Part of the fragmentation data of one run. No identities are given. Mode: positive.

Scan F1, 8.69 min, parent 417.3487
#Ion m/z;RelativeIntensity
119.089;100
120.093;23
121.104;24
135.118;35
147.118;42
149.135;27
159.123;38
161.139;37
168.107;33
201.168;23
203.181;23
213.170;28
215.186;40
255.217;66
256.223;32
257.235;34
353.331;54
415.294;34

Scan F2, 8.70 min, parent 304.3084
#Ion m/z;RelativeIntensity
48.963;9
91.056;24
121.095;12
135.118;16
145.068;8
180.104;18
194.054;8
208.074;8
212.243;100
213.248;13
221.109;9
227.087;21
231.110;9
233.194;8
237.095;11
243.141;10
254.295;13
304.307;95

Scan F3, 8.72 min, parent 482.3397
#Ion m/z;RelativeIntensity
104.110;54
109.102;18
123.078;18
138.068;19
149.104;25
151.082;22
155.016;42
159.126;18
163.151;21
183.114;20
184.079;100
191.114;19
321.222;19
333.243;25
334.253;18
347.207;22
357.175;23
482.345;21

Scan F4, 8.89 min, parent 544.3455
#Ion m/z;RelativeIntensity
98.983;5
104.109;17
105.073;9
124.999;15
135.083;4
145.106;5
161.065;5
177.119;6
184.074;100
185.078;5
188.102;4
231.118;5
258.108;6
299.257;6
453.195;5
526.338;5
542.266;5
544.351;18

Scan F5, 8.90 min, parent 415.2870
#Ion m/z;RelativeIntensity
106.052;27
107.087;41
119.087;75
145.066;29
149.136;26
163.073;24
173.135;30
175.152;26
177.091;23
201.163;24
237.228;30
266.248;23
289.217;29
303.238;29
321.256;27
331.220;24
357.286;39
415.284;100

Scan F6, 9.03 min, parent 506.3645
#Ion m/z;RelativeIntensity
104.108;100
133.085;15
135.124;18
165.094;45
184.074;52
192.048;27
219.099;17
232.127;16
282.046;16
307.109;15
336.191;16
354.250;16
366.277;17
381.201;18
387.791;15
436.362;15
490.330;17
504.300;15

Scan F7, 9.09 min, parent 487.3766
#Ion m/z;RelativeIntensity
125.088;6
147.078;6
160.122;6
165.103;6
201.004;6
205.201;7
227.082;9
244.859;6
272.169;8
289.167;6
292.126;6
296.330;8
357.073;7
393.115;6
405.060;6
469.356;6
484.838;6
487.379;100

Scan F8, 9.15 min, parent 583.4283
#Ion m/z;RelativeIntensity
124.079;8
133.089;10
155.071;10
184.076;6
196.093;6
203.178;7
293.179;31
294.182;7
310.156;6
311.190;100
312.198;17
329.202;91
330.205;16
347.211;63
348.211;12
565.242;6
566.242;6
583.434;16

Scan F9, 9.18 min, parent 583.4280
#Ion m/z;RelativeIntensity
133.084;31
177.114;31
249.180;17
293.181;67
294.179;24
311.192;85
312.192;17
313.182;17
329.203;89
330.206;27
331.202;17
343.227;20
347.214;100
348.210;18
538.279;19
553.276;20
565.250;40
581.282;21

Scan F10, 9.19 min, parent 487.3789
#Ion m/z;RelativeIntensity
147.119;5
160.042;6
166.094;6
173.063;6
213.121;7
215.171;8
261.211;5
266.130;6
290.122;6
299.198;10
301.202;5
311.183;6
312.193;7
329.203;8
335.041;7
347.213;8
449.208;6
487.379;100

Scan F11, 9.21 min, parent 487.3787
#Ion m/z;RelativeIntensity
133.018;9
166.088;9
185.133;8
191.180;8
196.121;9
201.169;11
207.145;8
265.184;9
277.163;9
298.163;9
311.197;8
347.209;11
349.156;8
383.145;13
437.192;12
470.925;9
485.319;9
487.378;100

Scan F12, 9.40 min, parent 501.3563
#Ion m/z;RelativeIntensity
104.107;16
109.026;5
131.085;5
162.958;7
176.992;6
193.118;8
207.060;7
226.056;5
231.948;5
265.280;5
313.270;5
337.274;6
343.100;5
443.283;7
445.272;51
446.284;6
499.376;20
501.356;100

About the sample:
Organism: Homo sapiens
MS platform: maXis
Study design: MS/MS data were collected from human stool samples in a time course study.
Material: stool
Method: maXis instrument, MS/MS
Data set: Human Stool Study from Human Stool
Tags: Human, Time Course, Stool
